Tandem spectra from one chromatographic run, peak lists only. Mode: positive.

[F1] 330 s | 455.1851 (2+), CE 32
	72.0809/42.5
	84.0445/24.1
	84.0809/11.9
	86.0962/15.7
	110.0716/19.3
	129.1023/11.0
	201.1243/16.4
	252.0810/11.1
	274.5943/8.8
	330.1280/13.9
	330.6225/9.7
	338.6426/8.4
	339.1317/25.6
	387.6385/11.0
	388.1356/7.7
	396.6447/39.5
	397.1449/11.9
	405.6516/32.7
	420.1163/8.1
	446.1800/53.6
	446.6768/16.6
	455.1832/100.0

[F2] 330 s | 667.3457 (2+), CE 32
	102.0549/7.6
	110.0716/21.4
	129.1023/69.0
	130.0498/8.6
	147.0760/11.9
	186.1236/9.3
	210.1130/9.0
	234.1086/10.6
	240.1339/10.2
	255.1355/10.7
	583.3088/9.3
	619.3260/23.1
	619.8303/11.8
	625.3268/12.1
	640.3273/21.1
	640.8344/11.8
	649.3333/23.6
	649.8370/9.9
	658.3406/100.0
	658.8415/56.2
	667.3505/40.2
	772.8775/8.3

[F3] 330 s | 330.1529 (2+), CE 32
	69.7604/15.0
	70.0654/15.0
	84.0447/100.0
	84.0804/24.7
	86.0966/89.1
	101.0709/25.1
	116.0697/19.1
	132.1015/23.3
	136.0753/36.2
	138.0519/15.3
	187.1420/22.8
	197.1289/18.6
	290.1245/22.4

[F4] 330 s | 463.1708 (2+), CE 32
	72.0809/68.6
	84.0445/100.0
	84.0809/42.9
	86.0965/67.6
	88.0397/11.3
	101.0713/17.5
	102.0554/10.6
	110.0715/56.1
	118.0869/9.2
	129.1023/34.9
	197.1299/13.6
	201.1239/63.6
	337.1489/11.2
	338.1086/19.6
	386.6199/10.1
	395.6271/14.7
	418.5594/9.1
	445.6606/10.0
	454.1653/70.1
	454.6639/27.6
	463.1725/14.8
	649.0186/9.6

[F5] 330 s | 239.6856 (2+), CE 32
	57.0698/6.2
	81.0698/29.9
	84.0446/10.3
	89.0595/10.6
	99.0800/16.2
	112.1121/13.5
	129.0655/7.0
	129.1028/9.3
	133.0862/9.0
	181.9174/15.5
	207.0339/7.1
	209.0683/9.8
	211.0234/6.4
	213.1623/6.6
	222.0083/8.0
	224.9672/17.1
	225.0473/100.0
	225.9428/7.0
	226.0467/20.2
	227.0222/25.7
	242.0403/6.4
	362.2769/8.4

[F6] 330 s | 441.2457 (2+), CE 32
	84.0445/13.7
	84.0808/9.2
	86.0965/36.5
	87.0555/8.8
	88.0394/13.3
	110.0715/52.4
	129.1024/14.1
	141.1026/8.5
	156.1016/6.6
	183.1135/8.1
	201.1236/100.0
	202.1260/7.0
	218.1499/12.6
	229.1186/15.5
	251.1514/6.1
	266.1609/11.5
	327.1910/7.6
	343.1588/5.2
	355.2073/10.8
	441.2466/52.8
	539.3358/6.2
	653.3754/12.4

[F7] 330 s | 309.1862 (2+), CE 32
	57.7558/17.0
	70.6304/16.0
	84.0814/49.0
	104.8458/19.2
	116.0713/67.5
	162.0548/100.0
	190.8743/30.2
	208.8821/27.6
	218.8706/50.1
	233.9905/20.7
	255.1815/23.0
	262.8967/29.5
	276.8836/18.9
	291.1666/51.4
	294.9261/31.7
	302.8011/35.1

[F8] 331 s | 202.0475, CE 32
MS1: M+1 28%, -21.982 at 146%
	84.9589/25.6
	93.9494/26.7
	160.0158/47.4
	173.9863/46.9
	174.0531/65.2
	184.0423/51.2
	202.0469/100.0

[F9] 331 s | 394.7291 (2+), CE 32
	60.0448/18.4
	72.0812/54.9
	84.0444/37.6
	84.0810/23.4
	86.0966/41.7
	105.0659/16.7
	110.0714/100.0
	129.1025/31.8
	132.1024/12.2
	138.0659/8.2
	147.0753/9.5
	156.0768/17.0
	197.1283/17.7
	203.6148/18.6
	223.1558/19.3
	243.1351/22.8
	251.1518/23.5
	302.7918/12.5
	354.1698/11.2
	365.1961/9.4
	423.1890/10.9
	434.2124/12.3

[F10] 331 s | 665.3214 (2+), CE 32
	101.0709/3.9
	110.0715/34.6
	129.1021/13.0
	133.0611/7.1
	216.1000/3.2
	237.1274/2.9
	244.0929/4.1
	276.1565/3.8
	460.2832/9.0
	477.2438/11.8
	576.3126/5.9
	591.7926/5.5
	592.2878/3.6
	599.3022/4.0
	607.7964/3.5
	611.7072/3.0
	643.3420/2.8
	656.3224/8.0
	656.8132/6.5
	665.3238/100.0
	691.3409/11.0
	692.3406/2.9

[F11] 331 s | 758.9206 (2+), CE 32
	105.0659/8.6
	129.1023/20.8
	130.0501/4.2
	147.0765/7.2
	181.0613/3.9
	186.1238/4.6
	199.0711/2.6
	216.0980/17.2
	240.1356/3.7
	260.1599/4.0
	299.1344/3.3
	317.1458/3.0
	428.1754/2.4
	660.3719/3.2
	685.8853/5.7
	687.3683/4.4
	731.4082/4.5
	750.4075/3.0
	758.9230/100.0
	786.4364/4.3
	830.4712/2.8
	857.4749/2.9

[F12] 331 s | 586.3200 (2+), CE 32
	84.0445/6.9
	84.0808/34.2
	102.0550/7.3
	129.1023/100.0
	130.0500/12.5
	130.1057/4.0
	147.0765/15.7
	186.1239/17.4
	217.0817/5.3
	234.1084/14.5
	240.1341/12.8
	257.1612/4.9
	419.2254/6.7
	490.2626/10.4
	565.2982/6.0
	583.3083/8.6
	586.3203/84.5
	589.3311/6.5
	682.3771/4.4

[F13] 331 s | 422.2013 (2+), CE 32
	70.0289/15.0
	70.0653/100.0
	84.0445/5.4
	86.0964/8.3
	87.0554/37.9
	88.0395/16.0
	110.0717/4.9
	112.0870/5.6
	167.0455/6.7
	185.0559/26.1
	229.1550/36.0
	255.1090/6.2
	272.1366/5.6
	386.1788/5.1
	399.1987/6.5
	422.2009/10.2
	556.2115/6.9
	581.1967/8.9
	598.2216/12.0
	614.3262/18.7
	615.2545/9.8
	729.3469/6.6

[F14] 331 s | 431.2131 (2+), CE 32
	86.0962/5.3
	110.0715/100.0
	138.0665/6.6
	178.1342/12.7
	223.1555/26.1
	251.1502/21.7
	365.6686/4.4
	370.1320/5.3
	374.6717/9.7
	431.2127/92.4
	483.2169/4.4
	498.1949/11.5
	611.2767/30.6
	612.2738/6.4
	724.3589/11.6

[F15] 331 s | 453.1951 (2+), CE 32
	84.0438/2.6
	84.0801/2.7
	86.0966/4.6
	110.0714/12.8
	111.0732/2.9
	129.1015/2.7
	176.0656/6.0
	201.1223/3.8
	251.1499/2.8
	252.1522/2.8
	426.1780/2.5
	432.1773/2.4
	435.2122/2.6
	438.1881/24.5
	438.6905/7.8
	444.1893/5.3
	444.6820/2.7
	453.1924/100.0
	589.2787/2.3
	853.3918/7.2
	854.3748/2.6
	883.3896/2.8

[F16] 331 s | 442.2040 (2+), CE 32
	70.0649/3.3
	72.0806/6.2
	84.0444/8.1
	84.0809/6.2
	86.0965/20.4
	87.0548/4.6
	88.0387/4.9
	110.0714/35.0
	129.1027/8.4
	201.1236/33.6
	202.1255/10.5
	218.1488/3.1
	229.1190/4.4
	355.2057/3.4
	376.6380/3.4
	385.6630/24.7
	386.1641/5.7
	442.2033/100.0
	620.2693/4.0
	654.3682/4.2
	748.3262/7.3
	861.4233/8.3

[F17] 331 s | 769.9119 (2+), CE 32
	129.1024/6.9
	130.0505/1.7
	147.0765/2.3
	181.0614/2.4
	199.0712/1.5
	216.0983/7.7
	240.1340/1.9
	299.1354/1.7
	497.2384/1.5
	640.3403/1.8
	678.4020/1.7
	682.3509/2.1
	682.8798/1.7
	696.8761/3.9
	753.3817/3.7
	760.9159/1.6
	761.4091/2.6
	769.9077/100.0
	852.4588/4.9
	965.5435/5.3
	1093.6272/2.1
	1323.7025/1.8

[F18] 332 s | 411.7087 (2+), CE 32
	72.0808/21.4
	84.0445/99.1
	84.0810/14.4
	86.0966/75.2
	101.0713/20.2
	110.0715/100.0
	129.0658/13.9
	129.1026/13.8
	132.1023/28.1
	178.1347/14.1
	197.1292/36.1
	223.1554/43.9
	243.1338/46.0
	251.1507/52.4
	281.6425/14.9
	308.1662/22.2
	354.1658/19.2
	365.1931/23.8
	371.1909/15.6
	394.1918/21.3
	434.2154/19.6
	452.2272/25.5

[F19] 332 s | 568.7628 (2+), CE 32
	84.0446/21.1
	84.0809/26.5
	86.0965/24.2
	87.0558/6.1
	101.0711/7.9
	110.0716/100.0
	111.0753/7.7
	129.1024/33.0
	136.0757/32.2
	201.1236/9.2
	209.1404/8.6
	237.1250/22.2
	266.1644/6.7
	490.2325/11.5
	531.2780/8.1
	532.7740/7.2
	545.7806/11.3
	546.2803/46.8
	546.7715/52.5
	547.2731/22.3
	568.7668/6.7
	628.5101/8.6

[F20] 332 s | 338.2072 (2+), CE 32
	70.0654/29.2
	72.0810/100.0
	84.0445/87.9
	84.0806/95.7
	87.0552/34.4
	88.0393/41.7
	100.0755/52.3
	102.0554/71.2
	110.0713/54.0
	226.5951/34.1
	261.6213/43.9
	275.6189/31.2
	278.1806/45.2
	303.1314/39.5
	304.1429/30.9
	309.6965/34.9
	311.1541/31.0
	334.2376/35.5
	347.1653/40.5
	347.6676/27.3
	368.1747/28.6
	404.6591/25.9

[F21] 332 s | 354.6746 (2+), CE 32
	84.0445/100.0
	84.0807/7.0
	86.0964/10.7
	101.0705/31.2
	110.0715/54.1
	129.0662/32.8
	132.1027/9.2
	178.1347/6.5
	197.1298/10.6
	223.1556/25.2
	240.0990/12.1
	243.1326/20.3
	251.1491/27.8
	257.1959/8.1
	281.6398/13.0
	308.1674/9.0
	337.1562/7.4
	365.1938/9.9
	434.2144/11.7
	451.2425/6.4
	452.2292/12.2
	469.2549/11.0

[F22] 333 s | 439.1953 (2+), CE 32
	72.0810/13.7
	83.0606/4.3
	84.0444/15.1
	84.0809/6.1
	86.0965/15.4
	87.0558/6.8
	88.0395/5.7
	93.0450/4.8
	101.0710/4.6
	110.0715/100.0
	111.0748/5.1
	129.1028/6.5
	130.0661/5.5
	164.1187/7.6
	201.1231/7.5
	209.1395/15.6
	219.1297/4.6
	237.1335/8.9
	253.0938/6.5
	334.1519/6.6
	352.1611/8.4
	434.4594/6.3

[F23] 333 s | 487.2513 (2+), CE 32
	72.0809/41.7
	88.0394/12.1
	112.0867/4.2
	127.0867/13.0
	141.1023/18.0
	169.0971/17.3
	183.1130/5.4
	186.1239/100.0
	187.1280/5.2
	201.1236/9.3
	214.1185/33.4
	229.1188/8.1
	239.1509/5.7
	313.1872/6.2
	416.1783/4.8
	532.2736/18.3
	661.3145/20.2
	662.3156/4.6
	760.3843/42.9
	761.3875/12.7

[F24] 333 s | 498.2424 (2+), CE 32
	70.0651/1.2
	72.0809/5.6
	84.0448/1.2
	141.1020/1.7
	169.0977/1.9
	186.1238/11.0
	201.1238/1.2
	214.1186/5.1
	229.1178/1.4
	313.1859/1.2
	369.1992/3.1
	433.7209/11.9
	434.2238/4.0
	464.2179/1.3
	489.7295/3.0
	490.2299/1.4
	498.2422/100.0
	532.2734/1.7
	765.3405/1.5
	844.4619/1.3
	973.4955/3.2
	974.4918/1.3

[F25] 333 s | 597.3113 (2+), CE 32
	84.0445/4.4
	84.0809/9.1
	86.0966/2.6
	102.0552/3.5
	110.0716/7.2
	129.1024/20.2
	130.0499/3.7
	147.0769/3.9
	201.1246/3.9
	240.1364/3.8
	256.0907/1.8
	441.2075/1.8
	491.2979/2.3
	512.2432/4.5
	565.3026/2.0
	583.3071/2.2
	588.3032/3.0
	588.7994/4.2
	589.2918/1.6
	597.3111/100.0
	611.3135/5.6
	724.4020/6.1

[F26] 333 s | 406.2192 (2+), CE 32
	72.0810/12.0
	84.0441/6.0
	84.0811/11.9
	86.0966/43.3
	87.0553/7.9
	88.0393/11.8
	110.0715/100.0
	129.1024/10.7
	164.1185/7.2
	183.1119/6.5
	201.1236/71.4
	209.1400/11.9
	229.1173/9.4
	237.1363/7.8
	253.0925/6.6
	284.1733/7.9
	334.1505/5.9
	352.1633/7.2
	402.1944/7.6
	402.4388/6.0
	406.2193/23.3
	583.3195/15.0

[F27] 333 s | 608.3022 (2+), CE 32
	84.0440/4.4
	84.0810/5.3
	86.0962/3.5
	110.0714/8.5
	129.0664/4.5
	129.1018/7.8
	130.0489/1.9
	544.2758/2.6
	544.7681/1.8
	577.2697/2.2
	585.7957/2.1
	590.2546/1.9
	598.3003/6.0
	598.7963/3.5
	599.2794/4.5
	599.7823/5.0
	600.2798/2.4
	608.3022/100.0
	853.4805/1.7
	960.5049/2.0
	1193.6202/6.4
	1194.6023/3.6

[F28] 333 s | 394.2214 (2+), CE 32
	60.0448/7.6
	72.0806/16.8
	84.0442/8.9
	84.0807/15.1
	86.0963/19.1
	87.0553/5.6
	110.0715/100.0
	129.1018/14.1
	130.0659/6.3
	156.0767/22.7
	159.0915/7.6
	209.1404/11.1
	213.0962/9.1
	216.0977/5.0
	302.8072/5.7
	334.1540/5.0
	352.1570/5.7
	377.2040/5.9
	383.1651/9.2
	385.2216/7.5
	385.7086/11.2
	394.2222/58.6

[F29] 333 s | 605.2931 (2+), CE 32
	84.0445/7.6
	84.0809/13.1
	86.0967/5.4
	101.0714/3.2
	110.0714/19.7
	129.1028/13.4
	136.0755/11.3
	212.1024/6.1
	240.1000/3.8
	254.1360/3.1
	262.6465/5.2
	318.1794/3.6
	466.7335/4.0
	488.7366/7.1
	541.2618/6.4
	574.7606/3.4
	583.2790/9.0
	587.7836/3.4
	596.2966/15.2
	596.7863/23.4
	597.2769/8.2
	605.2983/100.0

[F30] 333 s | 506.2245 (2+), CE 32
	70.0653/9.8
	72.0810/30.7
	84.0449/19.1
	84.0811/26.4
	86.0964/27.9
	105.0656/29.8
	129.1025/56.9
	130.0507/27.1
	147.0767/41.6
	216.0976/30.5
	338.6545/17.9
	347.1670/66.2
	347.6702/20.2
	368.1792/52.1
	368.6784/11.1
	432.6980/12.0
	441.7080/23.6
	497.2173/11.0
	506.2249/100.0
	651.3627/13.0
	687.3691/10.3
	731.4048/16.3

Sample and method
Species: Homo sapiens
Mass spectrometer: Thermo Q Exactive HF-X Orbitrap
Sample: clinical group: low semen quality; birth outcome: Live birth; material: seminal plasma; seminal quality: LSQ; chromatography: Reversed phase; Acquity UPLC HSS T3 C18 (100 x 2.1mm, 1.8um)
Title: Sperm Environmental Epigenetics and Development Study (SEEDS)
